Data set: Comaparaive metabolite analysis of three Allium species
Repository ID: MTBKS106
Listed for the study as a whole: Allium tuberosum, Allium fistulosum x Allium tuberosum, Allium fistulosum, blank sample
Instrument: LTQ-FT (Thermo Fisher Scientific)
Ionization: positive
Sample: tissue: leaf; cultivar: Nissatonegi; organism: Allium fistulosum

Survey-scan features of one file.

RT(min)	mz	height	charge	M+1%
53.12	612.293	1.0e4	-	-
53.14	1039.495	2.8e4	-	-
53.14	628.217	1.8e4	-	-
53.14	798.167	1.6e4	-	-
53.14	1003.253	1.6e4	-	-
53.14	585.434	1.3e4	-	-
53.14	235.186	1.2e4	-	-
53.14	556.166	1.1e4	-	-
53.14	645.209	1.0e4	-	-
53.17	1002.291	1.6e4	-	-
53.17	930.232	1.6e4	-	-
53.17	630.182	1.3e4	-	-
53.17	1093.245	1.3e4	-	-
53.17	555.167	1.2e4	-	-
53.20	628.185	3.4e4	-	-
53.20	810.891	1.6e4	-	-
53.20	568.184	1.5e4	-	-
53.20	939.268	1.2e4	-	-
53.22	717.233	5.5e4	-	-
53.22	778.233	4.8e4	-	-
53.25	378.040	4.1e4	-	-
53.25	1147.339	1.7e4	-	-
53.25	1016.309	1.2e4	-	-
53.29	583.407	4.4e4	1	49
53.29	1111.136	2.9e4	2	97
53.32	555.168	1.7e4	-	-
53.32	702.232	1.5e4	-	-
53.34	565.407	5.7e4	1	35
53.34	615.396	1.3e4	-	-
53.37	599.431	8.6e4	1	35
53.39	792.567	2.2e4	-	-
53.39	928.272	1.5e4	-	-
53.39	266.233	1.3e4	-	-
53.39	716.248	1.1e4	-	-
53.39	379.045	1.1e4	-	-
53.41	778.552	4.3e4	-	-
53.41	1369.808	1.8e4	-	-
53.41	519.132	1.2e4	-	-
53.44	628.185	3.3e4	-	-
53.44	783.508	2.2e4	-	-
53.44	630.182	1.4e4	-	-
53.44	599.469	1.3e4	-	-
53.44	1095.246	1.1e4	-	-
53.47	791.252	4.6e4	-	-
53.47	381.037	4.0e4	-	-
53.47	1040.489	3.1e4	-	-
53.47	719.230	2.5e4	-	-
53.47	685.439	1.4e4	-	-
53.47	813.377	1.4e4	-	-
53.47	891.284	1.2e4	-	-
53.50	1004.253	2.0e4	-	-
53.50	271.189	1.4e4	-	-
53.53	1005.253	2.1e4	-	-
53.53	553.264	1.8e4	-	-
53.53	925.253	1.3e4	-	-
53.53	949.202	1.2e4	-	-
53.56	947.205	3.6e4	-	-
53.56	382.030	2.5e4	-	-
53.58	1253.543	2.4e4	-	-
53.58	931.231	1.6e4	-	-
53.58	1093.245	1.5e4	-	-
53.58	827.495	1.3e4	-	-
53.58	724.146	1.3e4	-	-
53.61	704.199	1.6e4	-	-
53.61	1146.338	1.5e4	-	-
53.61	703.201	1.3e4	-	-
53.61	799.164	1.2e4	-	-
53.61	797.401	1.2e4	-	-
53.64	280.249	1.6e4	-	-
53.64	584.409	1.1e4	-	-
53.66	1110.632	2.8e4	1	109
53.66	704.227	1.6e4	-	-
53.66	602.419	1.6e4	-	-
53.69	599.431	8.1e4	1	44
53.69	565.407	5.4e4	1	37
53.69	435.291	2.8e4	-	-
53.69	661.414	1.4e4	-	-
53.69	687.187	1.4e4	-	-
53.69	237.188	1.1e4	-	-
53.71	565.397	1.1e4	-	-
53.71	970.653	1.1e4	-	-
53.74	718.229	4.0e4	-	-
53.77	1111.134	3.3e4	-	-
53.79	615.396	1.7e4	-	-
53.79	612.211	1.3e4	-	-
53.79	376.025	1.1e4	-	-
53.84	1125.655	3.1e4	-	-
53.84	617.434	2.5e4	-	-
53.87	639.404	5.0e4	1	51
53.87	723.147	2.3e4	-	-
53.87	721.510	1.4e4	-	-
53.87	1118.630	1.1e4	2	203
53.90	1225.704	6.5e4	1	69
53.90	309.998	4.2e4	-	-
53.90	617.410	1.9e4	-	-
53.93	235.178	6.9e4	-	-
53.93	1124.725	3.3e4	1	37
53.93	311.995	2.0e4	-	-
53.93	1093.246	1.9e4	-	-
53.93	1225.656	1.4e4	-	-
